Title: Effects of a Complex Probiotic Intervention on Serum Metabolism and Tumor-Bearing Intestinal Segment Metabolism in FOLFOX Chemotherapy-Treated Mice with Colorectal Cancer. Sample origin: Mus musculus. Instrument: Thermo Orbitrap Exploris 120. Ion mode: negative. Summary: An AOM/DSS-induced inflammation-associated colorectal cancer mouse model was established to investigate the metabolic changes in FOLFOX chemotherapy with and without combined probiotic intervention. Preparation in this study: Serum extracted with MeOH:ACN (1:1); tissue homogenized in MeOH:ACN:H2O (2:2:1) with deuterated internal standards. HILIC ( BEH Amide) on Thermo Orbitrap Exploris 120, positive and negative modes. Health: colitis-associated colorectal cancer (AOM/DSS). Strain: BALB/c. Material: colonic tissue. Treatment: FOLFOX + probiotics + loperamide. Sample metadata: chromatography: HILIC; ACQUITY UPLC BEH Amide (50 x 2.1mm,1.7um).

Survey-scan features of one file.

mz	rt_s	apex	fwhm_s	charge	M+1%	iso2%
94.980	5	3.7e6	12	-	-	-
666.057	12	4.2e6	3	1	46	-
489.275	12	7.6e6	3	1	31	-
214.983	12	4.6e6	2	2	18	-
98.949	12	4.1e6	2	-	-	-
175.005	12	1.9e6	2	-	-	-
465.302	13	1.1e8	2	1	30	-
293.178	13	4.9e7	3	1	15	4
265.147	13	3.8e7	3	1	12	4
365.032	13	8.4e6	3	-	-	-
463.287	13	7.8e6	2	1	29	-
117.020	13	5.1e6	3	-	-	-
473.281	13	4.6e6	3	1	34	-
337.204	13	4.3e6	3	1	18	-
321.209	13	3.5e6	2	-	-	-
550.280	13	2.4e6	2	-	-	-
397.022	13	2.0e6	2	-	-	-
421.225	13	2.0e6	2	-	-	-
187.041	14	2.3e8	4	1	6	1
325.183	14	8.3e7	3	1	19	4
339.198	14	6.4e7	3	1	20	4
186.045	14	5.6e7	3	-	-	-
351.016	14	2.8e7	3	1	16	-
172.991	14	1.4e7	3	1	6	4
309.173	14	6.6e6	3	1	16	-
190.051	14	6.5e6	3	-	-	-
201.057	14	3.0e6	3	-	-	-
367.011	14	2.7e6	3	1	19	-
481.297	14	2.1e6	3	-	-	-
381.230	14	2.0e6	3	-	-	-
307.157	14	2.0e6	4	-	-	-
311.167	15	6.6e7	3	1	19	4
212.001	15	4.7e7	3	1	8	4
297.152	15	2.2e7	3	1	17	4
126.904	15	3.1e6	4	-	-	-
283.109	15	2.6e6	4	-	-	-
249.149	15	1.8e6	2	-	-	-
119.976	15	2.3e7	2	-	-	-
303.051	15	2.3e7	3	1	11	-
112.985	15	1.6e7	3	-	-	-
